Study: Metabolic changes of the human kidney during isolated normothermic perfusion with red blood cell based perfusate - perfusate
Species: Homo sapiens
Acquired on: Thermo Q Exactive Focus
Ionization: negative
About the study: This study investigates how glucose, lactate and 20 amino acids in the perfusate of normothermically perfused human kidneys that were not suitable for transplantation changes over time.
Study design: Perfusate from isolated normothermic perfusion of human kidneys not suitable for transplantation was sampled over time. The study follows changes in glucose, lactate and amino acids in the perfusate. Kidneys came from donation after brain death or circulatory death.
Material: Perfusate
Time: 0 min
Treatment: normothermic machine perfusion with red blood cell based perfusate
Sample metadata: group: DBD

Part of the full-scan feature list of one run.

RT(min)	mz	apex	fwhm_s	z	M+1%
11.82	995.327	2.6e5	7	-	-
11.82	714.819	1.7e5	4	-	-
11.82	579.795	1.1e5	3	-	-
11.82	149.009	1.1e5	3	-	-
11.82	626.837	2.8e5	3	-	-
11.82	195.935	2.6e5	13	-	-
11.82	353.927	2.5e5	11	-	-
11.82	446.027	1.3e5	8	-	-
11.82	377.377	8.4e4	3	-	-
11.83	570.799	2.2e5	12	-	-
11.83	121.039	2.2e5	702	-	-
11.83	732.391	1.6e5	4	-	-
11.83	350.049	1.2e5	6	-	-
11.83	116.071	8.8e4	6	-	-
11.84	174.900	2.3e5	4	-	-
11.84	643.911	1.1e5	3	-	-
11.84	349.100	8.6e4	3	-	-
11.84	306.960	7.1e4	3	-	-
11.85	173.282	1.7e5	3	-	-
11.86	186.929	1.5e5	5	-	-
11.86	164.011	1.5e5	10	-	-
11.86	467.047	1.3e5	6	-	-
11.87	801.814	1.4e5	3	-	-
11.87	144.111	6.3e4	2	-	-
11.87	348.816	1.4e5	6	-	-
11.87	268.938	1.2e5	8	-	-
11.88	159.893	1.3e5	12	-	-
11.88	256.871	1.3e5	12	-	-
11.89	813.963	1.1e5	6	-	-
11.89	161.045	9.8e4	8	-	-
11.89	173.282	1.2e5	3	-	-
11.89	119.000	6.1e4	2	-	-
11.90	313.355	1.3e5	2	-	-
11.90	196.895	1.3e5	2	-	-
11.90	626.837	1.1e5	4	-	-
11.90	342.938	1.0e5	9	-	-
11.90	465.042	8.7e4	3	-	-
11.90	348.104	1.0e5	14	-	-
11.90	394.872	1.0e5	6	-	-
11.90	287.077	8.6e4	3	-	-
11.90	294.999	8.0e4	6	-	-
11.91	117.928	5.1e4	3	-	-
11.91	791.828	6.9e4	2	-	-
11.92	162.893	1.6e5	11	-	-
11.92	167.057	9.1e4	3	-	-
11.92	96.960	5.7e4	7	-	-
11.92	312.964	6.2e4	2	-	-
11.93	124.040	5.6e4	3	-	-
11.93	149.072	4.9e4	4	-	-
11.93	324.937	4.6e4	3	-	-
11.93	143.071	1.0e5	17	-	-
11.93	166.022	9.5e4	3	-	-
11.93	201.026	9.2e4	18	-	-
11.94	504.994	5.3e4	4	-	-
11.95	196.914	1.9e5	13	-	-
11.95	173.281	1.2e5	7	-	-
11.95	176.656	1.1e5	7	-	-
11.95	270.908	7.5e4	9	-	-
11.95	585.972	6.4e4	6	-	-
11.95	703.349	6.1e4	3	-	-
11.95	312.900	4.2e4	3	-	-
11.95	233.154	1.2e5	26	-	-
11.96	731.892	4.4e4	4	-	-
11.96	119.069	6.5e4	11	-	-
11.96	713.836	5.4e4	2	-	-
11.97	156.895	1.8e5	3	-	-
11.97	165.951	1.3e5	19	-	-
11.97	360.957	9.7e4	5	-	-
11.97	167.982	6.5e4	2	-	-
11.97	300.835	4.4e4	3	-	-
11.97	350.748	1.6e5	2	-	-
11.97	119.001	5.0e4	13	-	-
11.98	160.893	9.9e4	4	-	-
11.98	465.041	4.9e4	3	-	-
11.98	410.833	4.3e4	5	-	-
11.98	194.410	1.1e5	8	-	-
11.98	306.960	6.8e4	9	-	-
11.98	394.882	5.4e4	2	-	-
11.98	508.875	3.0e4	3	-	-
11.99	168.050	9.9e4	5	-	-
11.99	128.951	5.6e4	2	-	-
11.99	175.005	2.3e5	4	-	-
11.99	157.087	9.1e4	4	-	-
11.99	378.912	7.5e4	3	-	-
11.99	366.044	5.3e4	5	-	-
12.00	432.835	4.0e4	6	-	-
12.00	393.856	1.1e5	7	-	-
12.00	612.757	4.0e4	3	-	-
12.01	162.982	1.1e5	21	-	-
12.01	897.784	1.0e5	6	-	-
12.01	79.966	3.5e4	6	-	-
12.02	115.007	2.7e5	2	-	-
12.02	350.739	1.1e5	4	-	-
12.02	534.871	4.5e4	2	-	-
12.02	306.875	1.9e5	17	-	-
12.02	809.804	1.1e5	4	-	-
12.02	985.763	5.8e4	2	-	-
12.02	431.804	3.5e4	3	-	-
12.03	157.005	7.5e4	3	-	-
12.03	313.355	6.7e4	6	-	-
